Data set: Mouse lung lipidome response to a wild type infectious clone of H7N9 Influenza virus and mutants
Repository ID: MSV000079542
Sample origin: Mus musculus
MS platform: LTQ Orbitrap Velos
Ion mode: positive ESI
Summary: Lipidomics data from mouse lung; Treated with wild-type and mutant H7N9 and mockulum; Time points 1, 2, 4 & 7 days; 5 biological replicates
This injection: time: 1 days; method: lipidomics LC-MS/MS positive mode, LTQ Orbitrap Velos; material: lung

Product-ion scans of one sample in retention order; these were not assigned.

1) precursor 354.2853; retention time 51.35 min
• 103.020  100
• 175.017  69
• 266.933  7
• 336.372  7
• 337.216  36

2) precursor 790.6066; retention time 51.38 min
• 184.124  7
• 605.621  39
• 649.591  17
• 732.563  100

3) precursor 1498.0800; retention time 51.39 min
• 732.700  44
• 733.636  22
• 734.676  57
• 746.700  14
• 748.689  14
• 764.887  25
• 765.610  37
• 766.690  100
• 780.555  15
• 1131.657  91
• 1132.523  51
• 1224.387  9
• 1424.393  9
• 1439.193  16

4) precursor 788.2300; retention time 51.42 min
• 120.966  20
• 164.008  39
• 184.073  100
• 185.077  6
• 624.507  22
• 625.511  5
• 645.484  7
• 646.489  93
• 647.493  26
• 744.466  23
• 745.469  6

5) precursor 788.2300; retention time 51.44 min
• 184.028  23
• 355.144  4
• 603.612  35
• 645.575  6
• 646.560  81
• 647.559  32
• 664.589  6
• 728.540  10
• 729.614  7
• 743.548  10
• 744.526  100
• 745.524  29
• 770.566  5

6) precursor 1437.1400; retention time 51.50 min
• 704.742  7
• 705.649  69
• 719.682  5
• 732.602  99
• 746.586  7
• 915.638  100
• 917.776  4

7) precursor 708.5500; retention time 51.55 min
• 184.073  100
• 185.077  27
• 186.078  14

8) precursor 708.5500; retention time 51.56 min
• 184.021  100
• 184.999  34
• 186.018  17

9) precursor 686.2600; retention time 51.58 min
• 184.051  39
• 355.150  29
• 355.982  14
• 371.046  43
• 429.120  66
• 430.103  43
• 431.088  100
• 562.576  48
• 609.235  79
• 626.527  22
• 627.498  28
• 667.523  12
• 668.576  20
• 669.301  12

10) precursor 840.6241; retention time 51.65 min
• 655.620  100
• 699.596  14
• 782.634  24

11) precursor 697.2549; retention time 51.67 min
• 336.354  4
• 551.543  9
• 571.440  11
• 572.468  18
• 573.458  100
• 599.553  5
• 638.479  5
• 678.584  5
• 679.483  12

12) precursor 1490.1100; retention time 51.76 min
• 706.606  9
• 707.584  12
• 708.586  5
• 732.566  94
• 746.594  13
• 757.747  5
• 758.580  100
• 772.604  14
• 782.596  6
• 783.681  15
• 784.601  10
• 915.645  6
• 941.721  6
• 1431.166  7

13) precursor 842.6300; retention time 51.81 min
• 184.061  6
• 655.635  12
• 656.638  14
• 657.636  100
• 701.627  7
• 783.621  18
• 784.602  64
• 824.599  13

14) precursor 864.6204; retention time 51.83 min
• 183.972  21
• 478.369  18
• 526.391  30
• 546.415  10
• 562.249  23
• 608.458  21
• 679.609  100
• 712.468  20
• 752.461  13
• 753.488  14
• 804.587  55
• 805.556  21
• 806.667  21
• 846.586  85

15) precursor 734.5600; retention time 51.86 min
• 184.027  100
• 185.001  25
• 185.986  11

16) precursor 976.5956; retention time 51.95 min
• 353.298  47
• 605.483  25
• 730.490  49
• 762.627  40
• 764.810  25
• 776.852  58
• 793.709  27
• 846.719  31
• 852.714  40
• 865.428  29
• 871.816  38
• 916.613  47
• 958.804  100
• 959.721  62

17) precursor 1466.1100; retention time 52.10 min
• 732.603  67
• 733.581  100
• 734.580  63
• 746.603  10
• 747.584  16
• 748.670  9
• 916.702  6
• 917.627  4
• 1407.111  6

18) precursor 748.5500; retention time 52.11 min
• 184.039  15
• 361.302  22
• 388.278  100
• 607.567  5
• 689.569  4
• 730.575  21

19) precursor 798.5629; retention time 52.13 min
• 183.985  80
• 385.269  7
• 414.255  32
• 478.278  6
• 613.577  5
• 614.590  5
• 615.552  8
• 657.564  5
• 738.510  26
• 739.543  28
• 740.577  19
• 780.594  100

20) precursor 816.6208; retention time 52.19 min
• 183.986  17
• 631.629  36
• 675.587  100
• 758.633  19
• 798.640  10

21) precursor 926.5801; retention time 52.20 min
• 320.140  12
• 478.447  18
• 504.377  11
• 526.412  14
• 568.529  14
• 730.416  17
• 732.616  12
• 742.695  10
• 780.768  31
• 866.750  20
• 867.674  42
• 890.449  11
• 892.815  16
• 908.651  100

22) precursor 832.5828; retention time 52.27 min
• 184.017  100
• 355.080  7
• 647.522  7
• 648.692  6
• 771.529  8
• 772.538  46
• 773.559  24
• 814.589  8

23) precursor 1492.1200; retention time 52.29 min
• 732.599  59
• 733.599  90
• 734.594  55
• 746.606  7
• 747.631  14
• 748.608  9
• 758.609  62
• 759.592  100
• 760.590  63
• 772.595  9
• 773.622  16
• 774.612  8
• 916.732  6
• 1433.093  10

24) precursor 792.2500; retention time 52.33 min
• 184.048  11
• 281.044  8
• 429.105  7
• 431.111  11
• 447.139  6
• 503.109  11
• 504.151  10
• 505.110  28
• 607.575  6
• 649.617  14
• 650.557  100
• 651.558  81
• 743.050  52
• 757.219  20

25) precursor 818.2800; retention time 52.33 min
• 184.012  8
• 281.017  30
• 341.075  10
• 355.063  24
• 371.163  23
• 429.074  42
• 445.177  26
• 503.061  100
• 519.182  14
• 676.674  19
• 677.635  14
• 740.579  13
• 741.283  48
• 755.154  28

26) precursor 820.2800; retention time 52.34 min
• 281.021  32
• 357.007  15
• 373.119  15
• 429.143  29
• 430.057  18
• 431.088  43
• 445.065  17
• 503.058  34
• 504.192  50
• 505.091  84
• 743.159  51
• 757.269  33
• 760.597  18
• 761.532  100

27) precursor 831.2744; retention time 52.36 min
• 146.982  74
• 184.073  100
• 185.076  5
• 339.290  6
• 625.518  16
• 626.522  8
• 647.500  98
• 648.504  48
• 771.494  13
• 772.495  7

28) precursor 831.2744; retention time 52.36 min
• 647.535  15
• 648.528  8
• 771.556  100
• 772.507  50

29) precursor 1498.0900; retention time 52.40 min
• 732.727  63
• 740.519  100
• 749.680  40
• 750.901  48
• 763.580  37
• 766.697  81
• 772.502  28
• 792.985  30
• 874.485  31
• 915.723  67
• 1229.830  29
• 1398.244  61
• 1464.428  41
• 1479.552  51

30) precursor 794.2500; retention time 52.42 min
• 184.015  13
• 283.075  9
• 357.140  9
• 373.070  9
• 431.094  16
• 447.135  10
• 449.084  9
• 505.133  32
• 506.131  19
• 507.117  32
• 652.559  14
• 653.560  11
• 745.127  100
• 759.247  32
